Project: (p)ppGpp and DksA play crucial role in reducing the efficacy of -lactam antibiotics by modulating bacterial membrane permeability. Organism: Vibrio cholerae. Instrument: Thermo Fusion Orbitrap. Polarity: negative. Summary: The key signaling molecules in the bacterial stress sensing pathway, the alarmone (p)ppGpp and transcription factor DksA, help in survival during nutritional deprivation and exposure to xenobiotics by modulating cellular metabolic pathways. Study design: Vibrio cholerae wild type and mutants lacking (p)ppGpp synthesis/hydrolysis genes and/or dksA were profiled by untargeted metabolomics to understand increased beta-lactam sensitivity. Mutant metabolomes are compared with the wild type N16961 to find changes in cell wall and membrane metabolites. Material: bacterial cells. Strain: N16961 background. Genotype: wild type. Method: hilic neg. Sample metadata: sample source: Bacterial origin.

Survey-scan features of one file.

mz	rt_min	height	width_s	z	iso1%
673.0285	7.41	2.9e4	10	-	-
944.0077	7.41	2.7e4	9	-	-
932.0276	7.41	2.7e4	9	-	-
764.9770	7.41	2.6e4	12	-	-
685.9764	7.41	2.1e4	7	-	-
82.0032	7.41	2.0e4	14	-	-
691.2092	7.41	1.8e4	9	-	-
862.5071	7.41	1.7e4	9	-	-
512.9724	7.41	1.7e4	10	-	-
985.5116	7.41	1.6e4	11	-	-
617.2249	7.41	1.4e4	14	-	-
200.9725	7.41	1.2e4	18	-	-
895.0195	7.44	5.0e4	7	-	-
716.9971	7.44	4.8e4	12	-	-
282.9759	7.44	4.5e4	14	-	-
594.9902	7.44	4.0e4	9	-	-
305.0863	7.44	3.9e4	9	-	-
446.9822	7.44	3.6e4	14	-	-
676.9640	7.44	3.5e4	5	-	-
304.9576	7.44	3.4e4	10	-	-
912.9526	7.44	3.2e4	10	-	-
600.9708	7.44	3.1e4	14	-	-
635.9633	7.44	3.0e4	7	-	-
223.0598	7.44	2.7e4	10	-	-
682.9732	7.44	2.6e4	14	-	-
222.9789	7.44	2.4e4	11	-	-
386.9323	7.44	2.3e4	9	-	-
717.9657	7.44	2.2e4	11	-	-
884.9569	7.44	2.2e4	12	-	-
127.0181	7.44	2.0e4	16	-	-
316.9843	7.44	1.9e4	14	-	-
977.0229	7.44	1.8e4	9	-	-
510.9803	7.44	1.8e4	16	-	-
359.9984	7.44	1.8e4	10	-	-
639.9566	7.44	1.6e4	11	-	-
594.9751	7.44	1.5e4	10	-	-
418.9742	7.44	1.4e4	9	-	-
582.9808	7.47	4.0e4	5	-	-
658.9553	7.47	3.9e4	7	-	-
500.9773	7.47	2.6e4	5	-	-
606.9991	7.47	2.3e4	14	-	-
712.9635	7.47	2.3e4	16	-	-
361.9931	7.47	1.9e4	18	-	-
548.9571	7.50	1.7e4	7	-	-
286.9739	7.50	1.7e4	7	-	-
606.9418	7.50	1.4e4	11	-	-
264.9709	7.50	1.3e4	7	-	-
299.0063	7.50	1.0e4	9	-	-
344.9584	7.53	4.3e4	16	-	-
524.9388	7.53	2.1e4	11	-	-
384.9510	7.53	1.8e4	9	-	-
238.9682	7.53	1.7e4	11	-	-
304.9400	7.53	1.1e4	7	-	-
101.9807	7.53	8.0e3	11	-	-
500.9515	7.53	5.0e3	9	-	-
302.9478	7.56	2.1e4	9	-	-
220.9446	7.56	2.0e4	12	-	-
376.9637	7.56	1.9e4	21	-	-
118.9516	7.56	1.4e4	18	-	-
458.9668	7.56	1.3e4	16	-	-
482.9279	7.56	1.3e4	7	-	-
74.9617	7.56	1.2e4	12	-	-
320.9140	7.56	1.2e4	12	-	-
402.9170	7.56	1.1e4	11	-	-
582.8973	7.56	1.1e4	11	-	-
100.9854	7.56	1.1e4	21	-	-
484.9198	7.56	1.1e4	11	-	-
248.9396	7.56	8.9e3	9	-	-
418.9485	7.56	8.7e3	14	-	-
146.9658	7.56	7.0e3	32	-	-
442.9092	7.56	6.9e3	9	-	-
120.9486	7.56	5.5e3	23	-	-
502.8916	7.56	5.0e3	7	-	-
89.0242	7.58	4.4e4	30	-	-
360.9324	7.58	2.4e4	28	-	-
238.9108	7.58	1.9e4	30	-	-
442.9354	7.58	1.8e4	14	-	-
336.9454	7.58	1.5e4	16	-	-
400.9250	7.58	1.1e4	12	-	-
434.9224	7.58	8.4e3	23	-	-
171.0063	7.58	8.3e3	64	-	-
622.9156	7.58	7.8e3	14	-	-
360.9067	7.58	7.2e3	7	-	-
540.8868	7.58	6.9e3	12	-	-
638.8897	7.58	6.8e3	28	-	-
646.8770	7.58	6.2e3	7	-	-
458.8837	7.58	5.7e3	12	-	-
346.9168	7.58	4.8e3	11	-	-
94.9249	7.61	2.3e4	69	-	-
289.0495	7.61	1.2e4	7	-	-
254.9421	7.61	9.8e3	28	-	-
516.8679	7.61	9.5e3	32	-	-
498.9020	7.61	7.4e3	21	-	-
376.8804	7.61	6.9e3	25	-	-
396.9090	7.61	6.3e3	35	-	-
159.9922	7.61	5.6e3	80	-	-
380.9350	7.61	5.3e3	12	-	-
362.9305	7.61	4.8e3	12	-	-
134.8945	7.64	4.4e4	18	-	-
101.0242	7.64	4.1e4	21	-	-
